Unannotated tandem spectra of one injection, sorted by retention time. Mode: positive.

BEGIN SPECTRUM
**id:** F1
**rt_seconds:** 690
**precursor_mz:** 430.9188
# m/z	intensité
90.9739	64
123.0752	68
123.1193	62
133.0865	85
147.0909	61
149.0256	68
150.0525	57
158.9666	137
169.0570	57
196.1102	61
226.9520	999
227.9528	113
245.2316	82
265.9670	61
294.9448	62
295.1796	61
311.2950	71
361.1514	82
362.9240	130
364.2211	61
400.1534	59
411.3648	75
428.2720	106
428.3178	62
429.1738	68
429.2351	145
429.3132	284
429.3672	62
END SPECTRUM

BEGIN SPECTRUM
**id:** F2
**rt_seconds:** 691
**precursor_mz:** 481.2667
# m/z	intensité
144.9244	76
158.9737	74
189.1642	69
233.1407	84
254.2873	124
256.2523	69
266.0936	74
270.3205	91
275.0523	81
287.3145	79
315.1530	86
413.2761	72
417.3720	84
423.3163	69
425.8298	87
435.4183	67
440.4738	77
441.2980	649
442.2981	185
443.2806	67
471.4546	74
478.2518	89
478.2931	79
478.4919	76
479.2380	166
479.3233	101
479.3964	103
481.2627	999
END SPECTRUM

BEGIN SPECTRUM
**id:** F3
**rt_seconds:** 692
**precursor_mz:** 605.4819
# m/z	intensité
129.9868	66
158.9671	105
173.0813	77
197.9735	58
226.9424	66
264.1594	57
280.1168	82
291.1927	110
293.2139	57
311.2531	66
335.1320	58
354.1707	58
379.7219	68
401.9410	67
421.2556	69
429.2906	77
474.8181	58
485.4310	57
503.4024	127
509.3503	59
520.5953	59
538.2540	59
545.4276	88
546.4169	58
573.3425	59
602.4774	58
603.4600	999
605.4737	972
END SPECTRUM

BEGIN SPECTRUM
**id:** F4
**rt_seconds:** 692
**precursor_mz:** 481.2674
# m/z	intensité
141.1264	59
158.9688	74
215.1498	77
226.2626	85
226.9536	68
254.2820	60
258.2806	80
295.1388	63
298.2236	82
313.3384	76
355.2463	74
362.9199	65
412.2252	70
413.2601	135
430.8423	62
433.3241	80
438.1301	60
441.2959	637
441.3641	79
442.2973	130
459.4641	74
461.2787	65
461.9372	60
464.5168	93
479.2771	101
479.5214	79
479.7655	70
481.2621	999
END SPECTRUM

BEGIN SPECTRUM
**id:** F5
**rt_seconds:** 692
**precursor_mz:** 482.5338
# m/z	intensité
166.0921	101
189.0193	101
189.0576	86
226.2617	127
226.9536	101
230.2482	92
254.2877	84
256.2934	86
257.2671	122
269.2355	86
281.9332	82
283.1742	99
312.0786	101
327.1223	84
327.3419	101
342.2644	101
343.9727	86
397.1777	112
400.9064	105
411.2359	103
439.2471	110
439.3097	92
441.2986	634
442.2997	189
443.3003	131
472.5573	112
480.5107	413
482.5288	999
END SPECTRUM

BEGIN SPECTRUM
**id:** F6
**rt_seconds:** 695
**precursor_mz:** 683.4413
# m/z	intensité
133.0310	73
135.0010	74
150.1294	74
159.9890	80
177.1333	68
184.8944	87
218.9168	100
227.9559	75
228.9515	70
243.9525	64
283.3114	68
294.9417	70
310.3128	74
311.2939	70
311.9344	97
351.1548	65
362.9197	68
365.1599	70
379.9139	63
385.1778	70
447.9225	75
550.9734	75
614.3335	88
679.4550	77
680.4189	73
680.4824	64
680.5328	63
683.4340	999
END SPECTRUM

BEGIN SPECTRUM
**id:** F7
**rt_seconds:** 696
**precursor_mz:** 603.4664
# m/z	intensité
129.9892	9
171.0943	9
184.8891	9
226.9548	19
246.1318	12
251.1316	9
265.9608	10
280.1206	53
284.2977	11
291.1930	21
292.1984	15
294.9406	9
313.2736	18
314.2750	15
320.2557	10
347.2191	44
362.9273	11
363.9291	9
401.9323	25
459.9635	9
520.5861	13
571.0184	9
600.2160	10
600.5085	15
601.3475	22
601.4561	25
601.8962	10
603.4597	999
END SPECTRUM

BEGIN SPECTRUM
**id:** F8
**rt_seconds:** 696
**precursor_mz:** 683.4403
# m/z	intensité
158.9739	74
169.1192	78
173.0233	67
191.0273	63
283.2613	102
299.0455	60
299.8341	64
313.3068	66
360.2258	64
362.9268	59
364.9358	63
379.9117	62
383.2238	62
410.2802	60
437.4557	70
447.9228	60
476.9931	63
495.5852	60
498.9025	72
613.3484	87
614.3406	83
618.0802	68
650.9095	68
680.0245	84
680.4440	98
681.4035	98
681.5151	80
683.4352	999
END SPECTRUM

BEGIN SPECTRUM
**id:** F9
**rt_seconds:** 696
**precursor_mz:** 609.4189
# m/z	intensité
109.1008	69
122.0948	70
132.9852	73
144.0921	69
146.1056	70
151.0586	70
165.1370	71
177.1599	87
192.0849	108
194.0997	110
246.1315	235
247.1406	131
257.2292	79
269.2279	154
280.1187	634
281.1170	191
287.2387	121
292.2061	75
328.3019	124
401.9351	119
493.3904	75
576.3949	95
606.4389	137
606.6102	82
606.6462	129
607.4125	999
607.6572	168
607.9103	73
END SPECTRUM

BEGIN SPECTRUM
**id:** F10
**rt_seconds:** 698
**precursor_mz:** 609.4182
# m/z	intensité
126.0400	66
129.0695	59
149.1032	59
152.0513	81
158.9586	62
160.1166	79
218.1011	123
226.9518	146
246.1297	440
248.1399	76
252.8656	59
254.2852	59
259.0641	68
269.2257	99
270.9785	62
280.1204	516
281.1191	103
282.1130	87
283.2632	72
310.3091	80
333.3381	63
577.3979	81
583.8856	77
588.3901	60
606.4026	60
606.4607	72
607.4105	999
609.4125	185
END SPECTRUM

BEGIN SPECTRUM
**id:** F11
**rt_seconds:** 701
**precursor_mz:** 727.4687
# m/z	intensité
135.0051	84
209.0405	106
220.0840	118
226.9500	324
246.1421	88
252.8789	86
253.0711	98
255.1965	102
257.0692	92
265.9570	86
305.1784	92
311.2771	88
317.9232	96
326.2047	92
431.3001	134
437.8753	90
453.2018	86
569.3970	112
582.7366	86
657.3567	84
685.2015	92
685.4335	244
686.4390	168
703.9079	88
724.4543	102
724.5402	126
724.6917	138
727.4644	999
END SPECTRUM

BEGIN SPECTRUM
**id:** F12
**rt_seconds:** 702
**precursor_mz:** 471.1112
# m/z	intensité
116.0519	74
128.1442	177
132.9895	116
135.0028	92
157.9966	74
172.1165	268
173.1146	152
181.9941	76
200.9493	76
207.1287	93
208.0835	73
210.1266	97
244.9666	73
261.1308	83
265.9571	113
268.9609	85
269.9735	85
275.1346	73
286.0493	109
287.1524	74
343.1607	95
370.2612	87
401.9424	74
468.2953	83
468.5202	104
469.3236	163
469.3770	256
471.1047	999
END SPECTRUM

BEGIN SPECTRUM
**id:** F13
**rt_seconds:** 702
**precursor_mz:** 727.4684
# m/z	intensité
122.0990	122
128.9587	98
135.0004	88
147.1173	100
152.1290	98
158.9599	175
193.0787	94
226.9507	194
233.0828	130
252.8781	86
252.9667	92
311.3062	112
312.1907	128
331.1689	86
586.3788	92
603.4828	104
631.9190	116
641.3181	94
642.3466	143
659.4145	106
663.8780	98
685.4363	349
686.4398	269
723.4228	98
725.4440	102
725.5583	98
725.6374	90
727.4625	999
END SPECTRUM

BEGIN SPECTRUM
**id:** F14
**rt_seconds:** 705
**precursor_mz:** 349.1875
# m/z	intensité
160.1336	50
201.1329	36
222.2535	49
233.1164	48
335.9301	39
347.1219	32
347.1593	88
347.2224	55
347.2590	72
347.2873	42
349.1836	999
END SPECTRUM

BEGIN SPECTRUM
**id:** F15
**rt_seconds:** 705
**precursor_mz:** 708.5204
# m/z	intensité
147.1368	108
150.1549	110
165.0166	100
219.1818	102
226.9495	118
243.9432	166
300.9676	106
325.2820	118
335.1464	100
369.1137	102
439.2044	327
473.2278	110
488.3243	108
495.2648	999
496.2686	437
498.9306	142
551.3266	510
552.3351	243
607.3933	239
608.3967	170
663.4523	674
664.4595	299
665.4570	211
704.5093	136
705.3877	124
705.5196	146
706.1489	110
708.5115	730
END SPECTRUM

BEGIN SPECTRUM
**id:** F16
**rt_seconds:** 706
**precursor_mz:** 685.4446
# m/z	intensité
226.9477	10
261.1391	10
262.1287	6
283.2206	5
429.2552	26
430.2542	8
431.2586	6
664.4609	6
681.4199	5
683.4307	57
685.4353	999
END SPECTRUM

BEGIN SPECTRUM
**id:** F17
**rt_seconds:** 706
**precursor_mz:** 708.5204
# m/z	intensité
234.1960	35
242.9308	32
247.8842	38
265.9585	54
327.0729	48
430.9139	46
439.2010	241
440.2059	80
440.8243	34
441.2965	38
451.2412	32
495.2654	999
496.2658	337
497.2676	135
551.3281	579
552.3315	167
554.3456	32
607.3861	210
608.3906	55
609.3961	42
663.4540	787
664.4570	311
665.4615	127
666.4586	34
670.4725	37
687.4833	41
705.5007	43
706.5054	62
END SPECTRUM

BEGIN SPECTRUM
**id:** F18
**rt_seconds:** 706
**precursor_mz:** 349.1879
# m/z	intensité
122.0946	42
129.9821	51
160.1324	41
197.1955	55
218.1817	46
302.2193	40
303.0224	51
347.1308	55
347.1714	105
347.2494	34
349.1836	999
END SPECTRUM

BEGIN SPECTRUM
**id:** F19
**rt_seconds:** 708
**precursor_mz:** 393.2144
# m/z	intensité
107.9659	57
129.9888	54
158.9660	38
172.1132	88
226.9513	47
257.0499	78
309.9933	53
315.1651	57
327.1108	63
391.1843	60
391.2126	67
391.2701	57
393.2101	999
END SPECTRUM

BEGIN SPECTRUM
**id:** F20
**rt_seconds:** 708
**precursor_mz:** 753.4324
# m/z	intensité
94.0649	71
149.0909	48
158.9672	79
225.2237	44
226.9507	94
243.9379	60
248.1097	47
248.1483	43
265.9704	47
419.7626	42
422.8123	64
430.9100	56
435.2557	42
446.8862	55
447.9050	78
480.9115	68
495.2595	60
582.2872	42
685.4350	999
685.5450	54
686.0037	70
686.4366	454
687.4384	106
688.5599	44
722.0047	45
750.4772	69
750.5483	48
751.5045	79
END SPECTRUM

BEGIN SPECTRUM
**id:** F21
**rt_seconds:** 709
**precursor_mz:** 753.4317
# m/z	intensité
94.0638	131
173.1565	31
174.1425	35
209.0405	30
226.9525	49
239.9593	28
295.1349	32
304.9515	33
362.9261	54
372.1591	30
419.2569	33
419.7408	32
420.7406	33
422.2440	32
494.2917	28
544.3321	32
616.3242	33
620.3967	33
664.4678	32
683.4682	34
684.4153	35
685.4349	999
686.4391	540
687.4389	156
688.4361	43
699.6328	36
704.4653	34
714.4643	39
END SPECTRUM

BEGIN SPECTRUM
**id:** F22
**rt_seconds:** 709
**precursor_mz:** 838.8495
# m/z	intensité
70.9586	44
158.1192	42
158.9629	70
159.0891	46
173.0772	999
174.0797	124
174.1316	49
175.1240	105
177.0166	53
177.1348	42
182.1875	43
200.9522	58
226.9507	328
270.9860	46
362.9248	50
385.1735	46
407.1054	42
430.9112	73
498.9036	53
566.8867	104
634.8715	131
635.8787	43
685.4351	114
686.4357	116
702.8663	108
770.8533	108
771.1846	46
771.4969	53
END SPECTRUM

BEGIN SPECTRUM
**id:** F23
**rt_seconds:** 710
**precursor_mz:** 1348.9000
# m/z	intensité
226.9511	51
245.1286	20
265.9626	38
294.9401	17
295.9423	19
353.8145	19
362.9168	21
379.9153	18
498.9101	20
508.3441	22
581.9444	22
665.4582	18
671.2509	18
681.8513	18
682.9429	18
685.4349	999
686.4382	631
687.4364	109
687.6208	27
688.4391	42
690.8651	19
703.4310	27
703.6441	18
726.4501	18
959.4648	20
1017.7662	18
1024.7742	20
1348.8805	115
END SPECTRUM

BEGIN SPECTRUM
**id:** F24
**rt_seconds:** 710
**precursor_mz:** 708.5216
# m/z	intensité
226.9518	14
243.9460	11
265.9595	15
307.1101	14
308.1078	14
363.1707	15
383.1389	42
384.1510	15
439.2029	264
439.2594	17
440.2046	65
441.2055	13
495.2650	999
496.2692	354
497.2704	47
498.2723	19
551.3272	551
551.4684	12
552.3326	173
553.3326	31
607.3901	160
608.3925	66
609.3956	22
663.4527	680
664.4552	260
665.4563	81
666.4564	23
705.5048	10
END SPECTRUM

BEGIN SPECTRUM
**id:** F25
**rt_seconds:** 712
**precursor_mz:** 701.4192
# m/z	intensité
107.9785	132
141.0979	107
158.9649	306
226.9515	630
227.9558	115
236.0942	113
262.1835	90
338.9787	105
362.9244	130
364.1678	96
411.9098	92
430.9178	999
494.9116	92
498.9081	180
531.4470	96
537.9443	130
569.3073	98
596.0464	92
633.0905	94
635.8724	94
656.5513	98
685.4373	132
698.4283	103
698.4897	140
698.9789	170
699.4963	178
699.6279	107
701.4108	595
END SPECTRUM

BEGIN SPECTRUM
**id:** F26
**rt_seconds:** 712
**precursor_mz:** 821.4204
# m/z	intensité
120.0801	61
150.1294	72
156.1163	64
156.1379	61
158.1168	65
158.1542	104
158.9614	74
159.1795	63
161.1064	117
162.1251	165
163.1228	64
164.1453	232
165.1496	76
226.9482	89
317.0973	65
354.8898	101
362.9232	128
364.0767	61
489.3361	61
515.8881	89
599.6470	63
642.2864	61
685.4345	999
686.4390	395
687.4451	160
702.8928	65
735.3703	76
819.5672	64
END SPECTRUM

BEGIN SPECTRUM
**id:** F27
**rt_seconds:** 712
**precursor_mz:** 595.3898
# m/z	intensité
197.9733	494
199.0892	419
213.0793	666
214.1129	440
226.9500	999
268.2957	440
273.1710	526
277.1420	655
282.3206	419
284.2935	526
325.0558	440
352.8945	505
362.9250	473
485.2903	473
492.5525	645
493.5561	634
494.5707	548
520.5623	505
522.6119	473
525.2872	763
527.2969	570
529.4671	473
538.5952	548
548.2952	484
577.2020	494
592.3647	784
593.3608	613
593.6315	430
END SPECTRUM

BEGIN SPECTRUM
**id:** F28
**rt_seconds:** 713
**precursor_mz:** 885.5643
# m/z	intensité
107.1221	231
158.9628	316
217.1070	608
218.1049	283
219.1121	368
223.0909	254
223.2187	226
224.1086	226
226.1633	221
226.9517	999
229.1437	316
243.1203	226
247.2020	231
362.2112	245
362.9229	325
393.8651	226
444.9583	226
549.4984	226
583.8754	250
609.2732	273
610.0815	231
610.2830	240
610.9075	254
612.8666	212
685.4306	320
700.9448	278
883.7222	344
883.7596	269
END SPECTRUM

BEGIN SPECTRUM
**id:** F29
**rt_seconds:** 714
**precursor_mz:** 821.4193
# m/z	intensité
158.0918	117
158.1532	225
158.9662	99
160.1074	103
161.1035	97
162.1257	186
163.1259	182
164.1436	180
197.9846	91
216.9222	103
226.9498	135
244.9762	91
275.0920	95
316.1804	95
344.2273	89
362.9353	148
367.1170	93
379.9428	111
430.9110	139
525.3544	105
685.4379	999
686.4359	362
687.4362	129
688.4438	95
742.4677	93
758.8127	99
819.0837	97
819.4813	131
END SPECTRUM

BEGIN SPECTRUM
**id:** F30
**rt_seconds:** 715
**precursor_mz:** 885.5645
# m/z	intensité
129.9889	310
136.0035	304
149.1275	317
158.9649	344
163.1049	358
167.0087	324
217.1062	553
218.1140	331
226.1536	344
226.9505	999
227.0946	398
243.9444	297
419.2520	351
443.1588	351
481.2804	378
498.8932	391
532.3555	317
589.3412	310
609.2722	790
611.9205	304
683.4485	310
685.4493	304
717.4674	358
815.5091	682
818.5418	331
825.5303	466
881.5895	533
881.6895	412
END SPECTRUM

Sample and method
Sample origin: Cyanobacteria
Acquired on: maXis
Preparation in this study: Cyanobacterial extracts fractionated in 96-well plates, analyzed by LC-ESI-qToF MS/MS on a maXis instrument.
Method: LC-ESI-qToF MS/MS, maXis
Data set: Cyanobacteria
